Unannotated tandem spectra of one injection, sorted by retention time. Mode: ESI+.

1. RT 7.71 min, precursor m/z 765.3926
{"mass": [127.1126, 207.0631, 259.1158, 319.1913, 320.1933, 329.1747, 330.1820, 347.1852, 348.1908, 349.1900, 365.1913, 366.1995, 383.2020],
 "RelativeIntensity": [84, 105, 21, 35, 20, 253, 42, 999, 204, 33, 36, 20, 29]}

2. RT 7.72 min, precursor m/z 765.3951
{"mass": [109.1016, 127.1118, 207.0654, 319.1900, 329.1738, 329.2654, 330.1779, 347.1853, 348.1871, 349.1917, 365.2085, 383.2148],
 "RelativeIntensity": [51, 113, 37, 73, 257, 24, 60, 999, 218, 44, 39, 27]}

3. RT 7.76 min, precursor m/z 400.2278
{"mass": [109.1021, 111.1192, 123.1183, 127.1096, 189.0520, 207.0648, 221.0831, 247.0944, 285.1889, 311.1622, 319.1903, 329.1742, 330.1806, 347.1879],
 "RelativeIntensity": [118, 76, 99, 157, 184, 539, 144, 80, 102, 112, 96, 999, 194, 226]}

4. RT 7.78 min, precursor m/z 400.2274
{"mass": [109.0994, 127.1112, 189.0517, 207.0668, 221.0823, 229.1218, 231.1000, 249.1121, 285.1841, 311.1625, 319.1913, 329.1718, 330.1744, 347.1863],
 "RelativeIntensity": [173, 240, 210, 554, 214, 112, 129, 112, 166, 232, 104, 999, 290, 316]}

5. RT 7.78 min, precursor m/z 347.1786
{"mass": [71.0481, 109.1017, 127.1116, 187.0379, 189.0558, 190.0598, 203.0728, 207.0661, 221.0810, 231.1014, 255.1029, 311.1639, 329.1778, 330.1785],
 "RelativeIntensity": [136, 141, 189, 127, 887, 118, 163, 465, 85, 90, 132, 279, 999, 213]}

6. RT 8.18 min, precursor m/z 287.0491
{"mass": [123.1201, 135.0442, 153.0187, 195.1445, 257.0491, 269.0933, 269.1289],
 "RelativeIntensity": [223, 404, 999, 241, 227, 409, 359]}

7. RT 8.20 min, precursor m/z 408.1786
{"mass": [79.0662, 85.0262, 99.0428, 108.0437, 109.0289, 127.0392, 127.0727, 155.0701, 156.0677, 169.0850, 187.0574, 205.0668, 349.1277, 366.1264],
 "RelativeIntensity": [53, 68, 55, 57, 119, 134, 95, 999, 82, 57, 135, 77, 55, 54]}

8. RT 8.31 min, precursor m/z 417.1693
{"mass": [93.0706, 94.0732, 103.0344, 113.0190, 121.1017, 141.0191, 149.0960, 150.1008, 173.0728, 205.0912, 223.1331, 241.1405, 330.1203],
 "RelativeIntensity": [109, 62, 68, 47, 61, 86, 999, 159, 44, 102, 43, 51, 54]}

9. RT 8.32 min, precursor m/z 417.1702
{"mass": [73.0210, 79.0553, 93.0700, 107.0481, 121.0970, 122.1027, 141.0204, 149.0961, 149.1481, 150.1016, 205.0869, 219.1789, 241.1436, 325.1403],
 "RelativeIntensity": [45, 54, 85, 30, 116, 36, 140, 999, 33, 137, 28, 28, 48, 45]}

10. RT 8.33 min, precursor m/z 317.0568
{"mass": [97.0996, 109.1010, 302.0440, 303.0534],
 "RelativeIntensity": [46, 45, 999, 144]}

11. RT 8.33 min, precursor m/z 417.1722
{"mass": [79.0622, 85.0248, 91.0577, 93.0702, 107.0493, 113.0210, 121.1017, 141.0228, 149.0956, 150.1011, 173.0612, 203.0509, 205.0828, 241.1421],
 "RelativeIntensity": [27, 34, 25, 107, 25, 52, 125, 30, 999, 99, 29, 24, 26, 77]}

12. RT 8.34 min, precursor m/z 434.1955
{"mass": [79.0521, 93.0720, 103.0436, 107.0447, 121.0986, 141.0184, 149.0965, 150.1012, 159.0310, 173.0577, 223.1312, 224.1510, 241.1489, 254.1625],
 "RelativeIntensity": [81, 64, 44, 34, 113, 109, 999, 119, 33, 32, 40, 47, 118, 34]}

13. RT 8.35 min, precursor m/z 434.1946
{"mass": [79.0557, 85.0264, 93.0686, 113.0288, 121.0989, 141.0165, 149.0961, 150.0979, 159.0269, 223.1342, 241.1400, 279.1097, 349.1291],
 "RelativeIntensity": [35, 47, 60, 31, 66, 78, 999, 125, 74, 79, 137, 29, 25]}

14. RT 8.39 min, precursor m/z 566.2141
{"mass": [81.0313, 135.0433, 151.0728, 187.0779, 193.1450, 203.0882, 219.1011, 219.2538, 220.1067, 231.0702, 248.0756, 335.2004, 339.1346, 351.1423],
 "RelativeIntensity": [77, 104, 578, 60, 67, 54, 999, 55, 171, 74, 54, 71, 71, 63]}

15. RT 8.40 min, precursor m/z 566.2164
{"mass": [135.0439, 151.0749, 152.0768, 191.1047, 203.0723, 219.1004, 220.1094, 231.0708, 232.0839, 293.1361, 321.1100, 339.1149, 345.2997, 351.1326],
 "RelativeIntensity": [187, 779, 90, 55, 89, 999, 122, 55, 55, 59, 73, 107, 64, 103]}

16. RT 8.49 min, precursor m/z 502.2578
{"mass": [85.0296, 97.0274, 105.0167, 109.1053, 127.0381, 145.0490, 159.0246, 201.1676, 203.1737, 213.0392, 219.1752, 220.1811, 231.0556, 249.0664],
 "RelativeIntensity": [279, 101, 349, 105, 388, 589, 101, 184, 131, 96, 999, 171, 202, 200]}

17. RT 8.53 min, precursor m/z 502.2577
{"mass": [85.0271, 87.0071, 105.0184, 109.0281, 109.1044, 127.0405, 145.0483, 147.1163, 201.1599, 203.1791, 219.1726, 220.1811, 231.0491, 249.0633],
 "RelativeIntensity": [183, 109, 315, 65, 79, 273, 270, 98, 90, 311, 999, 148, 118, 95]}

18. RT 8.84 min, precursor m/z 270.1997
{"mass": [71.0492, 72.0449, 95.0483, 95.0818, 99.0432, 100.0464, 119.0837, 123.0804, 133.0983, 135.1145, 147.1163, 157.1017, 159.1207, 173.1321],
 "RelativeIntensity": [110, 67, 83, 72, 999, 91, 168, 80, 79, 60, 75, 67, 59, 85]}

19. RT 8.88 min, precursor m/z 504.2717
{"mass": [85.0290, 105.0179, 105.0712, 127.0378, 133.0980, 145.0516, 147.1162, 149.1311, 151.1152, 161.1339, 203.1805, 204.1812, 221.1915, 222.1954],
 "RelativeIntensity": [155, 167, 200, 114, 122, 179, 312, 141, 226, 163, 999, 195, 747, 101]}

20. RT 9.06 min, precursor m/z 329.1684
{"mass": [95.0853, 109.1023, 189.0566, 203.0701, 207.0645, 213.0529, 231.0663, 241.0906, 245.0814, 255.1012, 269.1178, 273.1110, 311.1631, 312.1698],
 "RelativeIntensity": [216, 356, 374, 172, 158, 354, 204, 164, 151, 772, 170, 222, 999, 201]}

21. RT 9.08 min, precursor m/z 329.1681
{"mass": [69.0699, 95.0849, 109.1023, 189.0569, 203.0715, 207.0638, 213.0543, 227.0703, 245.0822, 255.1005, 269.1168, 283.1698, 311.1639, 312.1646],
 "RelativeIntensity": [187, 163, 262, 166, 106, 149, 235, 169, 112, 693, 114, 126, 999, 187]}

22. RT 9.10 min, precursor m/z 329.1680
{"mass": [95.0844, 109.1008, 189.0525, 201.0556, 213.0533, 227.0695, 241.0856, 245.0802, 255.1019, 256.1039, 269.1151, 273.1118, 311.1641, 312.1654],
 "RelativeIntensity": [137, 312, 219, 120, 211, 136, 114, 104, 599, 122, 126, 126, 999, 191]}

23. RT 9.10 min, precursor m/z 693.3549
{"mass": [109.1051, 111.1173, 207.0690, 247.1012, 273.1096, 274.1175, 289.1431, 290.1445, 311.1671, 312.1678, 329.1732, 330.1852, 331.1723, 347.1963],
 "RelativeIntensity": [53, 44, 61, 40, 157, 51, 260, 39, 113, 37, 999, 218, 43, 86]}

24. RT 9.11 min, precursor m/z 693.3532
{"mass": [109.0992, 207.0672, 231.0750, 233.0764, 247.0944, 259.0945, 273.1141, 289.1425, 290.1443, 311.1601, 329.1761, 330.1755, 347.1834, 348.1880],
 "RelativeIntensity": [61, 143, 36, 44, 73, 36, 172, 288, 46, 139, 999, 206, 120, 64]}

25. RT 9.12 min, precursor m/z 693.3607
{"mass": [109.1016, 111.1158, 207.0654, 245.0894, 273.1119, 289.1469, 290.1459, 311.1667, 329.1754, 329.2981, 330.1825, 331.1802, 347.1858, 348.1853],
 "RelativeIntensity": [62, 58, 121, 49, 123, 230, 44, 205, 999, 38, 188, 42, 183, 50]}

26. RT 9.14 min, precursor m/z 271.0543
{"mass": [67.0437, 69.0714, 111.0422, 119.0692, 121.0994, 153.0156, 159.1144, 163.0405, 181.0549, 199.1142, 229.0854, 255.1023],
 "RelativeIntensity": [237, 233, 433, 315, 278, 465, 287, 256, 274, 274, 292, 999]}

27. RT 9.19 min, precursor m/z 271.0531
{"mass": [68.9993, 93.0746, 119.0504, 121.0285, 153.0186, 157.0617, 159.0958, 171.0843, 171.1133, 189.0476, 197.0844, 199.1286, 215.0731, 217.0715],
 "RelativeIntensity": [159, 121, 234, 106, 999, 144, 119, 121, 106, 168, 113, 108, 261, 125]}

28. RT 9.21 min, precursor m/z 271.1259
{"mass": [119.0491, 119.0814, 141.0854, 147.0440, 147.0816, 153.0195, 171.0832, 187.0702, 189.0552, 194.8022, 199.1040, 215.0669, 217.0883, 229.0903],
 "RelativeIntensity": [343, 279, 211, 200, 200, 846, 311, 229, 216, 221, 277, 999, 279, 337]}

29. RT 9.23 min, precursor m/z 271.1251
{"mass": [81.0698, 119.0825, 133.1010, 144.0572, 145.0625, 185.0986, 186.1000, 189.0537, 191.0675, 199.1163, 215.0786, 215.0955, 216.0725, 229.0868],
 "RelativeIntensity": [931, 481, 555, 537, 592, 629, 487, 500, 938, 487, 703, 999, 870, 574]}

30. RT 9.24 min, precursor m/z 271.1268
{"mass": [81.0692, 117.0691, 145.0606, 147.0822, 157.0973, 171.0773, 173.0578, 185.0909, 189.0550, 190.0627, 199.0792, 215.0693, 216.0737, 253.1205],
 "RelativeIntensity": [393, 338, 428, 338, 338, 999, 260, 385, 684, 439, 311, 987, 435, 362]}

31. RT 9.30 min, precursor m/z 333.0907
{"mass": [136.0613, 137.0587, 140.0218, 145.0234, 163.0357, 168.0095, 177.0530, 183.0285, 184.0258, 197.0429, 197.0864, 235.1651, 315.1562, 333.0943],
 "RelativeIntensity": [83, 132, 77, 84, 104, 222, 332, 999, 87, 374, 112, 64, 87, 173]}

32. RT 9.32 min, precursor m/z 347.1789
{"mass": [81.0705, 109.1007, 189.0568, 201.0587, 203.0684, 207.0663, 229.1053, 231.0977, 243.1017, 255.1021, 273.1094, 285.1805, 311.1631, 329.1748],
 "RelativeIntensity": [245, 525, 999, 268, 238, 827, 221, 197, 186, 578, 197, 358, 546, 536]}

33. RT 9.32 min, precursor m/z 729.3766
{"mass": [109.1022, 207.0666, 208.0735, 221.0766, 233.0896, 273.1138, 289.1461, 291.1196, 311.1563, 312.1692, 329.1760, 330.1764, 347.1850, 348.1938],
 "RelativeIntensity": [38, 245, 36, 53, 45, 144, 77, 64, 67, 40, 999, 228, 257, 105]}

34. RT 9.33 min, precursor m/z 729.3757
{"mass": [109.1024, 111.1172, 207.0668, 208.0718, 221.0809, 231.0627, 273.1124, 289.1447, 291.1218, 311.1643, 329.1752, 330.1773, 347.1852, 348.1898],
 "RelativeIntensity": [37, 25, 167, 32, 53, 23, 120, 72, 37, 64, 999, 208, 309, 69]}

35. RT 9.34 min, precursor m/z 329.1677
{"mass": [81.0700, 95.0851, 109.1002, 189.0550, 201.0537, 203.0696, 213.0564, 215.0707, 221.0793, 255.1023, 256.1034, 273.1157, 311.1629, 312.1684],
 "RelativeIntensity": [269, 221, 488, 213, 205, 408, 161, 148, 184, 775, 130, 133, 999, 147]}

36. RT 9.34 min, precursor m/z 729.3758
{"mass": [109.1011, 207.0651, 208.0668, 221.0802, 233.0813, 273.1129, 289.1441, 291.1194, 311.1633, 329.1752, 330.1776, 331.1801, 347.1860, 348.1866],
 "RelativeIntensity": [50, 175, 25, 40, 31, 127, 71, 31, 61, 999, 217, 29, 332, 69]}

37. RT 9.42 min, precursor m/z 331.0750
{"mass": [81.0697, 95.0823, 109.1015, 189.0554, 203.0691, 221.0833, 255.0993, 256.1065, 270.0493, 273.1104, 311.1694, 312.1693, 315.0501, 316.0580],
 "RelativeIntensity": [431, 304, 345, 346, 403, 290, 930, 322, 311, 302, 999, 410, 790, 484]}

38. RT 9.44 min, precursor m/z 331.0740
{"mass": [81.0695, 95.0844, 109.1010, 189.0578, 203.0674, 255.1022, 270.0550, 273.1105, 286.0476, 311.1671, 312.1682, 315.0483, 316.0573, 317.0599],
 "RelativeIntensity": [193, 164, 169, 190, 288, 386, 328, 154, 150, 390, 196, 999, 764, 144]}

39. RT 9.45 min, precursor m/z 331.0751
{"mass": [81.0697, 109.1036, 189.0578, 203.0695, 204.0702, 215.0693, 255.0975, 270.0503, 286.0433, 311.1635, 312.1655, 315.0481, 316.0558, 317.0595],
 "RelativeIntensity": [153, 77, 128, 143, 80, 112, 178, 320, 78, 213, 105, 999, 468, 98]}

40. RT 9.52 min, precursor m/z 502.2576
{"mass": [85.0273, 87.0047, 105.0224, 109.0259, 119.0852, 127.0382, 145.0479, 191.1815, 201.1676, 219.1745, 220.1757, 231.0497, 237.1844, 237.2843],
 "RelativeIntensity": [169, 101, 202, 70, 75, 115, 199, 359, 161, 999, 217, 202, 240, 77]}

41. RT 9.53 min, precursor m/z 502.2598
{"mass": [85.0270, 105.0170, 109.0270, 127.0391, 145.0517, 161.1292, 191.1809, 192.1814, 201.1626, 219.1744, 220.1745, 231.0454, 237.1855, 249.0758],
 "RelativeIntensity": [193, 226, 158, 228, 262, 94, 547, 114, 428, 999, 162, 100, 380, 98]}

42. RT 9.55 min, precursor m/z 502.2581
{"mass": [85.0276, 87.0064, 105.0170, 119.0851, 127.0393, 145.0472, 191.1830, 192.1779, 201.1647, 219.1749, 220.1759, 231.0519, 237.1823, 238.1874],
 "RelativeIntensity": [144, 96, 172, 90, 246, 331, 235, 90, 231, 999, 213, 93, 442, 67]}

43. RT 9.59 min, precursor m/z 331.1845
{"mass": [189.0578, 201.0546, 203.0751, 207.0601, 229.0861, 247.0978, 255.1024, 270.0504, 298.0482, 299.0533, 311.1891, 313.1780, 316.0573, 317.0592],
 "RelativeIntensity": [112, 143, 180, 170, 199, 154, 98, 605, 999, 106, 99, 170, 950, 107]}

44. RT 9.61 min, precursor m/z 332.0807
{"mass": [189.0558, 203.0721, 207.0620, 242.0533, 270.0534, 271.0591, 298.0464, 299.0494, 301.0282, 313.1823, 315.0519, 316.0562, 317.0615, 332.0834],
 "RelativeIntensity": [106, 90, 87, 51, 310, 108, 999, 170, 51, 62, 52, 749, 146, 344]}

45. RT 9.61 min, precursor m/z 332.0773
{"mass": [136.0131, 139.0405, 189.0537, 207.0689, 221.0761, 270.0535, 271.0529, 298.0468, 299.0517, 301.0307, 313.1846, 315.0478, 316.0586, 317.0634],
 "RelativeIntensity": [39, 45, 153, 69, 56, 387, 57, 999, 238, 44, 79, 60, 888, 127]}

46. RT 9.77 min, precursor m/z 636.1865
{"mass": [135.0438, 136.0511, 185.0726, 203.0713, 203.1691, 204.0699, 306.0830, 353.0996],
 "RelativeIntensity": [493, 69, 52, 999, 69, 143, 74, 57]}

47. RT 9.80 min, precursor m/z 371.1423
{"mass": [128.0776, 129.0695, 158.0719, 159.0423, 159.0814, 174.0680, 175.0740, 189.0916, 190.0988, 215.0752, 233.0774, 325.1441, 353.1388, 354.1479],
 "RelativeIntensity": [49, 50, 158, 50, 44, 448, 96, 999, 108, 197, 246, 49, 47, 46]}

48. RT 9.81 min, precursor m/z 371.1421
{"mass": [101.9446, 158.0699, 159.1280, 165.0499, 174.0674, 175.0822, 189.0908, 190.0945, 215.0715, 216.0629, 233.0787, 323.0591, 325.1413, 353.1374],
 "RelativeIntensity": [53, 67, 64, 53, 624, 82, 999, 176, 515, 53, 365, 70, 79, 72]}

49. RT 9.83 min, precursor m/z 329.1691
{"mass": [109.1022, 189.0562, 201.0500, 213.0565, 213.1247, 255.0993, 270.0538, 273.1079, 298.0460, 311.1620, 312.1628, 316.0573, 317.0621, 329.1698],
 "RelativeIntensity": [61, 54, 37, 77, 40, 125, 60, 36, 64, 183, 54, 999, 72, 46]}

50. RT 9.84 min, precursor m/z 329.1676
{"mass": [95.0846, 109.1011, 207.0659, 213.0553, 227.0684, 227.1025, 255.1001, 256.1064, 298.0463, 311.1638, 312.1665, 316.0583, 317.0600, 329.1716],
 "RelativeIntensity": [160, 208, 110, 191, 135, 145, 433, 102, 233, 695, 184, 999, 114, 100]}

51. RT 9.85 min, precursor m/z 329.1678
{"mass": [95.0855, 109.1006, 189.0517, 207.0638, 213.0540, 227.0701, 231.0654, 245.0825, 255.1030, 273.1111, 298.0471, 311.1652, 312.1677, 316.0592],
 "RelativeIntensity": [300, 344, 262, 162, 178, 196, 149, 134, 739, 149, 166, 999, 239, 625]}

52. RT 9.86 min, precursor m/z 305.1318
{"mass": [187.0410, 189.0514, 203.0707, 207.0671, 213.0599, 231.0631, 240.0804, 241.0788, 241.1256, 242.1193, 243.1037, 269.1190, 270.1224, 287.1285],
 "RelativeIntensity": [293, 293, 104, 139, 152, 98, 178, 105, 273, 100, 254, 999, 240, 241]}

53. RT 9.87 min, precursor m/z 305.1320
{"mass": [81.0701, 187.0390, 189.0548, 190.0537, 201.0569, 207.0623, 213.0537, 227.0685, 241.1199, 242.1248, 243.1063, 269.1182, 270.1192, 287.1292],
 "RelativeIntensity": [87, 176, 354, 92, 92, 125, 177, 161, 231, 75, 121, 999, 140, 185]}

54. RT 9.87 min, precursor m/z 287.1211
{"mass": [81.0641, 163.0393, 181.0467, 189.0525, 199.0379, 200.0474, 207.0592, 215.0732, 229.0896, 241.1263, 254.0919, 258.0663, 269.1155, 271.1341],
 "RelativeIntensity": [92, 323, 76, 338, 73, 79, 187, 201, 178, 137, 110, 75, 527, 999]}

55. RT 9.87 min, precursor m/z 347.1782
{"mass": [69.0694, 109.1015, 189.0551, 203.0697, 207.0666, 241.0857, 255.1025, 271.1292, 273.1089, 289.1466, 311.1619, 312.1656, 329.1800, 330.1792],
 "RelativeIntensity": [258, 124, 402, 153, 281, 174, 453, 198, 141, 150, 999, 370, 388, 137]}

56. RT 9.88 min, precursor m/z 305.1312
{"mass": [187.0386, 189.0539, 201.0564, 207.0664, 213.0534, 227.0818, 231.0608, 240.0807, 241.1209, 242.1248, 243.0992, 269.1176, 270.1208, 287.1275],
 "RelativeIntensity": [264, 424, 88, 128, 185, 84, 70, 98, 263, 70, 160, 999, 204, 185]}

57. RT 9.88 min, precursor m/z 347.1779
{"mass": [69.0680, 109.1004, 189.0566, 207.0644, 229.0806, 241.0862, 243.1003, 255.1015, 269.1196, 271.1315, 273.1130, 311.1659, 312.1656, 329.1794],
 "RelativeIntensity": [205, 137, 381, 219, 147, 137, 123, 320, 122, 339, 140, 999, 217, 335]}

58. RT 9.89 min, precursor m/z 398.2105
{"mass": [69.0694, 109.1037, 111.1172, 189.0573, 207.0647, 247.0955, 255.1011, 269.1166, 273.1171, 289.1420, 311.1630, 312.1729, 329.1766, 330.1761],
 "RelativeIntensity": [223, 312, 186, 383, 560, 197, 391, 470, 190, 285, 999, 248, 875, 226]}

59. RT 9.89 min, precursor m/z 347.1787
{"mass": [69.0704, 109.1003, 189.0558, 207.0637, 219.0640, 241.0843, 243.1076, 255.1041, 271.1267, 273.1111, 311.1642, 312.1705, 329.1752, 330.1805],
 "RelativeIntensity": [217, 212, 472, 281, 136, 142, 122, 357, 266, 140, 999, 134, 546, 118]}

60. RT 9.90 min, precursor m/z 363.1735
{"mass": [109.1019, 187.0399, 189.0572, 201.0533, 203.0701, 205.0499, 207.0640, 219.0669, 231.1005, 255.1004, 269.1179, 270.1213, 287.1281, 345.1719],
 "RelativeIntensity": [127, 125, 615, 171, 176, 151, 459, 125, 160, 242, 999, 243, 281, 170]}

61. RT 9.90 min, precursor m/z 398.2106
{"mass": [69.0700, 109.1008, 189.0548, 207.0651, 221.0780, 245.0817, 255.1060, 269.1169, 273.1088, 289.1417, 311.1656, 312.1715, 329.1752, 330.1819],
 "RelativeIntensity": [170, 236, 414, 623, 185, 183, 274, 406, 365, 197, 999, 227, 801, 202]}

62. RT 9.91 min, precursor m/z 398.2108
{"mass": [69.0705, 109.1005, 189.0554, 207.0657, 219.0622, 221.0814, 241.1222, 255.1003, 269.1168, 273.1096, 289.1436, 311.1652, 312.1695, 329.1763],
 "RelativeIntensity": [284, 283, 539, 684, 220, 195, 223, 536, 475, 419, 319, 999, 226, 715]}

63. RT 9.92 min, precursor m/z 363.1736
{"mass": [109.0995, 187.0387, 189.0544, 201.0547, 203.0719, 205.0486, 207.0652, 219.0714, 229.0868, 243.1004, 255.1011, 269.1185, 287.1238, 345.1692],
 "RelativeIntensity": [303, 254, 999, 231, 213, 176, 581, 181, 201, 227, 288, 799, 441, 306]}

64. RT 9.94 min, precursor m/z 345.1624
{"mass": [69.0698, 109.0985, 187.0365, 189.0545, 207.0668, 219.0667, 229.0836, 231.0998, 243.1026, 255.1006, 269.1173, 271.1289, 311.1674, 329.1728],
 "RelativeIntensity": [455, 241, 247, 814, 420, 276, 255, 349, 351, 443, 243, 232, 999, 592]}

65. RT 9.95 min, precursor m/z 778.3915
{"mass": [207.0654, 231.1374, 269.1185, 287.1286, 288.1340, 289.1502, 305.1398, 329.1749, 347.1815, 348.1888, 363.1897, 381.1953, 398.2154, 399.2252],
 "RelativeIntensity": [672, 136, 562, 999, 154, 143, 331, 740, 357, 225, 156, 212, 857, 206]}

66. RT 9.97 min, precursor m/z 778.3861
{"mass": [97.0649, 207.0672, 231.1354, 269.1160, 270.1197, 287.1300, 288.1346, 289.1420, 305.1406, 329.1733, 347.1923, 381.1925, 398.2164, 399.2217],
 "RelativeIntensity": [179, 598, 174, 783, 190, 999, 168, 160, 275, 614, 249, 174, 923, 190]}

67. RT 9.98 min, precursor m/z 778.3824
{"mass": [207.0668, 219.0697, 269.1185, 270.1256, 287.1321, 288.1308, 305.1356, 329.1740, 330.1713, 347.1796, 363.1767, 381.1953, 398.2180, 399.2141],
 "RelativeIntensity": [619, 124, 544, 161, 999, 226, 358, 432, 155, 290, 196, 209, 638, 217]}

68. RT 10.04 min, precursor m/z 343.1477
{"mass": [95.0872, 143.0863, 217.0860, 231.0654, 235.0921, 243.0690, 244.0742, 245.0813, 267.0972, 279.1403, 299.1630, 325.1423, 326.1554, 327.1627],
 "RelativeIntensity": [135, 72, 73, 419, 79, 274, 999, 187, 79, 78, 77, 248, 84, 147]}

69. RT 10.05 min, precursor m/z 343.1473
{"mass": [81.0691, 95.0861, 189.0893, 203.0695, 217.0849, 231.0681, 243.0643, 243.0983, 244.0716, 245.0790, 253.1568, 263.0894, 325.1447, 326.1432],
 "RelativeIntensity": [186, 470, 190, 119, 119, 548, 292, 212, 999, 235, 123, 144, 380, 225]}

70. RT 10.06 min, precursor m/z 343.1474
{"mass": [69.0672, 81.0700, 95.0842, 189.0895, 203.0697, 217.0831, 229.1810, 231.0645, 232.0688, 243.0679, 244.0724, 245.0768, 263.0875, 325.1392],
 "RelativeIntensity": [84, 83, 313, 89, 71, 79, 75, 461, 84, 205, 999, 368, 108, 230]}

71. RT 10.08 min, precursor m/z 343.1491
{"mass": [67.0543, 81.0685, 95.0859, 107.0920, 189.0932, 231.0673, 232.0689, 243.0680, 244.0716, 245.0822, 257.0786, 263.0878, 325.1411, 326.1436],
 "RelativeIntensity": [76, 133, 194, 89, 78, 605, 106, 347, 999, 219, 86, 128, 328, 82]}

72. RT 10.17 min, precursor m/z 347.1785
{"mass": [69.0683, 81.0715, 109.1020, 127.1098, 189.0548, 203.0681, 207.0641, 229.0903, 229.1208, 243.1069, 255.1016, 311.1674, 329.1767, 330.1776],
 "RelativeIntensity": [160, 150, 183, 315, 524, 173, 393, 180, 173, 156, 194, 264, 999, 191]}

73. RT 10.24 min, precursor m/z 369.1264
{"mass": [135.0443, 136.0483, 151.0758, 165.0544, 189.0898, 219.1034, 339.1242],
 "RelativeIntensity": [999, 61, 128, 149, 31, 33, 99]}

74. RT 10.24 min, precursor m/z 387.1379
{"mass": [135.0440, 149.0242, 151.0772, 157.0657, 165.0540, 166.0627, 179.0677, 201.0526, 203.1035, 205.0795, 217.0825, 298.0713, 321.1050, 339.1228],
 "RelativeIntensity": [146, 94, 135, 76, 999, 104, 54, 89, 50, 57, 116, 55, 68, 83]}

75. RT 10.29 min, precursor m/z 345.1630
{"mass": [69.0319, 125.0957, 187.0399, 189.0546, 207.0674, 231.1030, 243.1010, 265.1584, 281.1610, 283.1683, 309.1483, 327.1609, 328.1640, 329.1756],
 "RelativeIntensity": [259, 252, 174, 999, 404, 252, 430, 189, 183, 344, 453, 719, 293, 170]}

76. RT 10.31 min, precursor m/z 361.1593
{"mass": [95.0864, 125.0967, 187.0404, 189.0526, 205.0458, 207.0675, 227.1068, 231.0634, 243.1032, 265.1600, 283.1682, 309.1464, 327.1594, 345.1717],
 "RelativeIntensity": [176, 197, 225, 500, 345, 634, 242, 269, 199, 213, 233, 435, 999, 217]}

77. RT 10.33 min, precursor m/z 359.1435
{"mass": [67.0528, 95.0850, 109.0988, 205.0506, 219.0770, 227.0687, 229.1475, 231.0648, 232.0722, 245.0796, 246.0824, 279.1461, 325.1458, 343.1522],
 "RelativeIntensity": [169, 893, 98, 160, 113, 112, 95, 999, 205, 343, 113, 129, 265, 125]}

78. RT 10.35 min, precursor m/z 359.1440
{"mass": [67.0526, 93.0665, 95.0871, 96.0887, 125.0942, 205.0507, 231.0659, 232.0697, 241.0851, 245.0794, 255.1093, 307.1345, 325.1411, 343.1505],
 "RelativeIntensity": [108, 91, 782, 175, 93, 123, 999, 244, 125, 360, 117, 139, 221, 120]}

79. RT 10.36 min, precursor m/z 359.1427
{"mass": [95.0862, 189.0549, 217.0598, 231.0661, 231.1634, 232.0714, 244.0749, 245.0832, 279.1400, 297.1367, 325.1425, 326.1451, 327.1223, 343.1631],
 "RelativeIntensity": [813, 65, 78, 999, 78, 82, 78, 189, 94, 77, 238, 115, 76, 78]}

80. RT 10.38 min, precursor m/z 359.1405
{"mass": [67.0549, 95.0857, 205.0451, 223.1273, 231.0672, 232.0666, 244.0713, 245.0887, 255.1193, 257.0925, 301.1023, 325.1516, 327.1193, 343.1537],
 "RelativeIntensity": [76, 999, 139, 84, 990, 169, 92, 159, 84, 123, 77, 212, 83, 101]}

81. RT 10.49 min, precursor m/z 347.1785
{"mass": [69.0696, 93.0717, 109.1002, 127.1112, 189.0551, 207.0648, 241.1251, 243.1026, 255.0983, 295.1654, 311.1643, 313.1769, 329.1760, 330.1851],
 "RelativeIntensity": [152, 139, 185, 168, 852, 431, 143, 314, 187, 145, 474, 338, 999, 307]}

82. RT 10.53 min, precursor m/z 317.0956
{"mass": [136.0125, 143.0818, 147.0439, 164.0111, 182.0221, 183.0201, 197.0449, 198.0522, 198.0954, 199.0433, 317.1003],
 "RelativeIntensity": [27, 21, 114, 47, 148, 26, 999, 105, 21, 25, 64]}

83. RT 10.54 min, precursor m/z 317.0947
{"mass": [136.0089, 147.0438, 164.0076, 182.0208, 197.0452, 197.1397, 198.0466],
 "RelativeIntensity": [27, 111, 25, 123, 999, 21, 109]}

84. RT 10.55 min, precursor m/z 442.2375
{"mass": [110.1076, 127.1137, 189.0596, 207.0657, 221.0793, 243.1529, 245.0811, 249.1193, 285.1854, 311.1593, 329.1766, 330.1796, 347.1897, 348.1965],
 "RelativeIntensity": [73, 134, 71, 230, 160, 60, 68, 104, 86, 79, 999, 320, 434, 77]}

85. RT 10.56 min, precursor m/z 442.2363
{"mass": [109.1003, 189.0505, 207.0666, 221.0814, 223.0608, 249.1235, 274.1123, 311.1637, 319.1921, 329.1729, 330.1776, 330.2368, 347.1820, 348.1913],
 "RelativeIntensity": [177, 51, 227, 73, 56, 93, 93, 112, 93, 999, 150, 49, 345, 108]}

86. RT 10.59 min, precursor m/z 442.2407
{"mass": [109.1025, 127.1115, 189.0565, 207.0635, 221.0805, 249.1077, 273.1111, 285.1922, 311.1660, 319.1921, 320.1951, 329.1759, 330.1769, 347.1856],
 "RelativeIntensity": [145, 98, 71, 210, 247, 155, 73, 70, 126, 97, 71, 999, 306, 503]}

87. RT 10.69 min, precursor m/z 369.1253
{"mass": [135.0443, 136.0478, 143.0448, 149.0252, 151.0740, 152.0902, 165.0554, 166.0613, 189.0889, 203.0701, 203.1064, 333.1100, 339.1234, 340.1255],
 "RelativeIntensity": [999, 39, 24, 247, 225, 23, 213, 30, 51, 27, 24, 23, 96, 23]}

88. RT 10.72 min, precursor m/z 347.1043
{"mass": [177.0530, 182.0268, 183.0295, 189.0641, 191.0755, 197.0438, 198.0535, 201.0727, 204.1301, 207.0653, 209.0967, 229.1246, 329.1702, 347.1087],
 "RelativeIntensity": [150, 78, 173, 150, 75, 999, 165, 70, 68, 106, 74, 69, 142, 231]}

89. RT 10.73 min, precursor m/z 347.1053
{"mass": [106.8972, 145.0304, 149.0587, 164.0140, 177.0531, 178.0527, 182.0212, 183.0287, 197.0444, 198.0462, 199.0464, 285.1861, 329.1755, 347.1087],
 "RelativeIntensity": [31, 61, 36, 33, 195, 31, 98, 144, 999, 89, 35, 36, 46, 231]}

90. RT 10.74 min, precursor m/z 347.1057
{"mass": [136.0154, 145.0260, 177.0549, 178.0606, 182.0209, 183.0285, 191.0666, 197.0449, 197.1268, 198.0469],
 "RelativeIntensity": [21, 57, 164, 34, 91, 43, 22, 999, 21, 99]}

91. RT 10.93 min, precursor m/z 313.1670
{"mass": [136.0187, 191.0677, 226.0599, 254.0570, 255.0650, 282.0518, 283.0529, 299.0602, 300.0645, 301.0591],
 "RelativeIntensity": [29, 20, 27, 449, 22, 999, 91, 53, 527, 37]}

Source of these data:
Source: Eremophila subteretifolia
Mass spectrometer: micrOTOF-Q II
Material: leaf extract
Phylogenetic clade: h14
Setting: southwestern temperate
Study: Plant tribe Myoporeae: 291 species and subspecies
